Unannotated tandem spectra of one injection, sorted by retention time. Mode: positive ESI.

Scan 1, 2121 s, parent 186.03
88.0225 18
104.9931 1
121.0087 2
139.0189 4
145.0083 1
163.0189 91
164.0222 4
181.0294 100
182.0336 3

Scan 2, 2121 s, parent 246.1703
55.0555 8
67.0459 3
83.0865 40
101.0606 7
111.0448 16
115.1168 5
129.0552 40
141.0918 9
147.0659 36
211.1338 55
226.7437 5
229.1444 100
230.1468 6

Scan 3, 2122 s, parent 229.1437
55.0555 37
71.0503 10
83.0865 100
88.0765 4
101.0606 37
111.0446 50
128.9541 17
129.0554 74
130.0582 6
147.0656 44
211.1335 9

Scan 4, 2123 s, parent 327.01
98.9851 100
116.9961 1
128.9546 3
174.9929 57
251.0011 25
327.0092 1

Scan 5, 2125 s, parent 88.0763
70.0662 23
72.0454 8
72.0819 14
88.0767 100

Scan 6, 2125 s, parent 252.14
59.0502 2
98.9849 11
104.1078 21
132.1027 4
196.9659 1
223.9776 41
224.9794 5
241.9884 100
242.9909 10

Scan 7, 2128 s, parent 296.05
88.0766 22
99.9767 4
168.0432 6
184.0201 100
225.0452 6
240.0828 57
250.9886 56
269.0353 29

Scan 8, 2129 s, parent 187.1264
83.0865 12
88.0224 82
104.9931 2
105.0489 5
109.1020 2
128.9541 2
129.0267 1
139.0186 2
142.0689 6
163.0187 33
164.0224 7
165.0242 1
181.0293 41
182.0321 9
187.1270 100

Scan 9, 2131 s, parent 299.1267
57.0710 2
62.0385 1
130.9390 43
144.8216 1
153.0140 7
187.0018 100
188.0035 2
243.0643 20

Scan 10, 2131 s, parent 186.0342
83.0865 3
88.0224 21
104.9933 2
121.0085 3
130.9394 1
139.0183 3
163.0186 100
164.0227 1
181.0292 98
182.0334 2
186.0356 3

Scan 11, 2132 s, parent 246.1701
56.9246 4
71.0502 8
83.0864 37
99.0653 5
101.0970 7
111.0448 27
129.0554 56
141.0913 10
147.0656 49
174.0716 5
211.1333 58
212.1363 5
229.1440 100

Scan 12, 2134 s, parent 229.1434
55.0554 44
71.0501 6
83.0865 100
88.0770 7
101.0605 35
101.0970 5
111.0447 50
128.9541 6
129.0553 74
141.0912 5
147.0659 55
211.1328 34
218.9817 5

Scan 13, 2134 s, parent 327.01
62.0621 1
98.9850 100
116.9953 1
174.9928 55
251.0010 24
327.0091 4

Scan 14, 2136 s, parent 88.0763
70.0662 23
71.0695 1
72.0455 9
72.0818 14
88.0766 100

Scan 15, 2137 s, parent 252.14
59.0502 5
98.9849 11
104.1078 23
132.1024 3
197.1179 1
223.9776 48
224.9808 5
241.9881 100
242.9909 10

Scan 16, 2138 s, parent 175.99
59.9868 8
88.0223 16
98.9761 41
98.9854 12
113.9856 8
116.9727 100
116.9866 41
131.9959 68
134.9969 38
148.9624 11
149.0239 99
151.9853 21
152.9698 42
157.9754 75

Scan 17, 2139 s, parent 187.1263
65.0611 1
83.0864 12
88.0224 89
97.0399 1
104.9928 7
105.0489 3
109.1017 2
139.0185 2
142.0689 5
163.0187 41
164.0217 7
181.0292 41
182.0325 8
187.1269 100

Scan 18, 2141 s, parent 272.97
121.1161 7
208.2058 7
272.9706 100

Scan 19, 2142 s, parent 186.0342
83.0864 3
88.0224 22
104.9930 1
121.0083 2
128.9540 1
139.0190 2
145.0081 1
163.0187 100
164.0228 2
181.0293 96
182.0327 3
186.0356 3

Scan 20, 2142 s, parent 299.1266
57.0711 2
68.9863 1
80.0188 1
80.0234 1
85.0511 1
102.9300 1
114.9617 2
130.9389 43
153.0143 5
157.9343 1
187.0018 100
188.0035 2
212.8714 1
243.0646 18

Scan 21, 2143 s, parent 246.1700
55.0554 7
83.0864 39
111.0450 21
129.0550 63
147.0656 34
193.1230 5
211.1333 49
213.0003 5
229.1442 100

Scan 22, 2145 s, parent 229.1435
55.0554 32
71.0502 5
83.0864 100
88.0765 5
101.0604 38
111.0446 46
128.9542 7
129.0551 61
141.0919 9
147.0655 47
152.1859 5
211.1339 18
229.1417 7

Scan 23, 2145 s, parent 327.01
98.9851 100
116.9953 1
128.9541 1
174.9929 56
244.9338 1
251.0012 20
327.0090 2

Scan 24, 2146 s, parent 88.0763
70.0662 24
72.0455 7
72.0818 13
88.0766 100

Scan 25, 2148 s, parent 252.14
59.0503 3
98.9851 9
104.1078 19
132.1026 4
196.9668 2
223.9778 45
224.9811 3
241.9883 100
242.9919 8

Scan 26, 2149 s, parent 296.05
58.0434 4
81.8857 4
86.9410 4
88.0765 12
91.0579 5
184.0201 100
240.0832 63
250.9890 81
269.0360 38

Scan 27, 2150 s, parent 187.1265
59.9915 1
83.0864 12
88.0225 88
89.0254 3
104.9931 2
105.0491 1
128.9540 2
142.0692 3
163.0189 33
164.0224 5
181.0292 34
182.0328 7
187.1270 100

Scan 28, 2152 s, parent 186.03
83.0864 1
88.0225 21
104.9930 1
121.0083 2
128.9541 2
139.0190 5
145.0085 2
163.0188 90
164.0225 1
181.0294 100
182.0331 1

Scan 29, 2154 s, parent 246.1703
55.0554 7
58.9476 5
68.9470 5
71.0502 5
83.0865 47
101.0602 7
101.0966 9
104.9930 9
111.0447 24
129.0552 62
137.8467 5
141.0913 10
147.0656 39
211.1342 65
229.1443 100

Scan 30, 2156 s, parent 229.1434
55.0554 36
71.0503 7
83.0864 100
101.0607 39
111.0449 44
128.9540 6
129.0551 73
138.9560 5
141.0912 9
147.0658 48
211.1337 20
229.1418 6

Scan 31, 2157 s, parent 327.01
98.9850 100
128.9544 1
174.9927 47
251.0010 19
327.0084 1

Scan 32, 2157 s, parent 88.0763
70.0662 24
72.0454 7
72.0818 13
88.0766 100

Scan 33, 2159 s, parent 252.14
59.0503 5
98.9850 10
104.1078 22
132.1023 2
174.9933 1
212.8701 1
223.9777 38
224.0000 1
224.9805 5
241.9884 100
242.9913 11

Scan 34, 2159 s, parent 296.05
56.9822 4
88.0768 15
98.1105 4
110.9804 5
118.0877 4
165.1737 4
184.0197 100
223.9774 5
240.0822 41
250.9888 50
269.0352 36
269.0601 4
279.8059 4

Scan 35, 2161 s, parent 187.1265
72.0448 1
83.0867 12
88.0225 90
104.9930 3
105.0490 2
128.9541 3
142.0688 2
163.0188 39
164.0225 7
181.0293 33
182.0331 6
187.1272 100

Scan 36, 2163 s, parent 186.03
83.0868 2
88.0225 23
104.9933 2
107.0864 1
139.0190 4
142.0695 1
145.0086 2
163.0187 93
164.0220 1
181.0293 100
182.0330 4

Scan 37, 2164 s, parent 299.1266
57.0711 2
60.0798 1
65.0759 1
76.0029 1
128.9539 2
130.9391 38
153.0137 10
170.9006 1
175.0806 1
178.0916 1
187.0017 100
188.0042 2
243.0645 19

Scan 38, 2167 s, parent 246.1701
55.0554 4
83.0865 44
101.0607 8
101.0970 6
104.9933 5
108.0711 4
111.0448 24
129.0554 49
147.0656 44
164.9565 4
211.1338 61
229.1441 100

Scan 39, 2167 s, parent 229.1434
55.0553 47
83.0864 100
101.0605 50
101.0970 10
109.0433 5
111.0448 63
128.9537 8
129.0552 97
130.0588 6
141.0916 8
147.0657 54
211.1332 25
229.1406 8

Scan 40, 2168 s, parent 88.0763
70.0661 22
72.0454 8
72.0818 12
88.0766 100

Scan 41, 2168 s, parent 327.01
98.9850 100
108.9720 1
174.9928 49
244.9327 1
251.0009 21
252.0070 1
327.0084 2

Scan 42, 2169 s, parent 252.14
59.0502 4
96.8731 1
98.9849 11
104.1077 18
117.0910 1
132.1024 4
153.9189 1
196.9669 2
223.9775 42
224.9800 5
241.9882 100
242.9908 13

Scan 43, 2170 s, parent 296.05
72.9171 4
88.0766 24
168.0437 4
184.0197 100
212.8672 5
225.0428 10
240.0829 61
250.9880 55
269.0356 29

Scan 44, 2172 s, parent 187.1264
83.0865 12
84.9122 1
88.0225 72
104.0640 1
104.9929 5
105.0489 3
121.0085 2
128.9540 2
130.9391 3
142.0690 3
163.0186 32
164.0218 3
181.0291 29
182.0328 6
187.1270 100

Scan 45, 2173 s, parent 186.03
83.0866 2
88.0225 26
104.9931 2
105.0489 1
121.0083 2
128.9538 2
130.9390 1
139.0186 5
163.0187 98
164.0217 2
181.0292 100
182.0336 2

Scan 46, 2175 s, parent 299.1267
57.0709 4
61.8850 1
91.0593 1
95.0912 1
114.9622 2
130.9391 40
153.0139 14
187.0017 100
243.0643 17
299.1238 2

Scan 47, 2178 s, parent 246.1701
55.0554 6
61.9197 4
71.0500 7
82.0119 4
83.0865 55
101.0607 8
111.0447 28
129.0549 53
147.0657 33
182.0165 5
211.1332 58
229.1440 100

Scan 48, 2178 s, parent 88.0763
70.0662 25
72.0454 7
72.0818 13
88.0766 100

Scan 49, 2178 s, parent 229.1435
55.0553 43
56.8996 4
71.0501 8
83.0865 100
88.0765 6
101.0606 34
101.0968 6
111.0447 51
116.0574 4
128.9549 7
129.0553 72
147.0659 40
205.9321 5
211.1340 20

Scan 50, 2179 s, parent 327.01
98.9850 100
116.9955 2
128.9544 1
174.9927 54
183.1014 1
251.0009 18
327.0085 4

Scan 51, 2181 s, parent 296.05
88.0766 30
184.0198 100
225.0436 10
240.0826 55
244.9791 6
250.9881 62
269.0348 31

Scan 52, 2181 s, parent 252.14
59.0502 4
98.9849 11
104.1078 18
132.1024 4
149.0230 1
223.9777 40
224.9808 2
241.9882 100
242.9905 10

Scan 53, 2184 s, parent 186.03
83.0866 2
88.0224 28
104.9929 4
121.0086 1
123.1167 1
128.9542 1
130.9395 1
139.0182 2
142.0694 1
163.0186 100
164.0225 2
181.0292 99
182.0327 1

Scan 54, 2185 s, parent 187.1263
57.0441 1
64.9190 1
69.8778 1
83.0863 12
88.0224 86
104.9929 5
105.0490 3
129.9523 2
142.0690 3
163.0186 29
164.0224 7
181.0292 31
182.0326 5
187.1269 100

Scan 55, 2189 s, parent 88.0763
70.0662 24
72.0454 8
72.0818 12
88.0766 100

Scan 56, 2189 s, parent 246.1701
55.0554 9
71.0502 11
83.0865 62
101.0602 6
111.0448 31
116.0549 5
129.0552 54
141.0921 11
147.0654 45
173.2017 5
211.1335 76
229.1440 100

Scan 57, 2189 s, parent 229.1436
55.0554 34
64.9874 4
71.0502 7
83.0865 100
101.0603 39
111.0447 60
119.9044 4
127.0564 3
128.9538 5
129.0551 61
141.0913 7
147.0657 39
185.8526 4
211.1338 20

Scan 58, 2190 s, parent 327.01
98.9850 100
116.9960 1
128.9542 2
174.9928 57
251.0010 24
327.0084 2

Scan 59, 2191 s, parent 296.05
88.0768 6
184.0200 100
212.8636 6
225.0441 6
240.0826 55
241.9892 7
250.9879 49
269.0371 35

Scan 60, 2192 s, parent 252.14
59.0503 5
98.9850 10
104.1078 21
132.1028 5
149.0241 1
174.9931 2
191.1647 1
196.9668 2
197.1185 2
197.8951 1
223.9779 45
224.9790 6
225.0018 1
241.9883 100
242.9911 13

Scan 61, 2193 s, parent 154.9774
58.0663 4
59.0740 5
67.0551 1
69.9620 6
73.0771 1
81.0708 1
93.0711 1
95.0865 2
109.0657 1
109.1021 5
110.0722 2
110.9885 1
131.9619 66
149.9725 100
154.9776 9

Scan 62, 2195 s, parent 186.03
83.0865 3
88.0225 28
104.9932 2
109.1016 1
128.9542 1
130.9389 2
139.0191 2
145.0081 1
163.0189 100
164.0219 4
181.0294 90

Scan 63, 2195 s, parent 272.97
61.0904 7
83.0444 8
272.9706 100

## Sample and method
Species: Avena barbata
MS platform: Q Exactive
Preparation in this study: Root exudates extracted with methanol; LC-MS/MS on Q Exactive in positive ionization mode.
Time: 6 weeks
Setting: hydroponic culture
Extract: methanol
Method: positive mode, MS/MS, Q Exactive
Material: root exudate
Dataset: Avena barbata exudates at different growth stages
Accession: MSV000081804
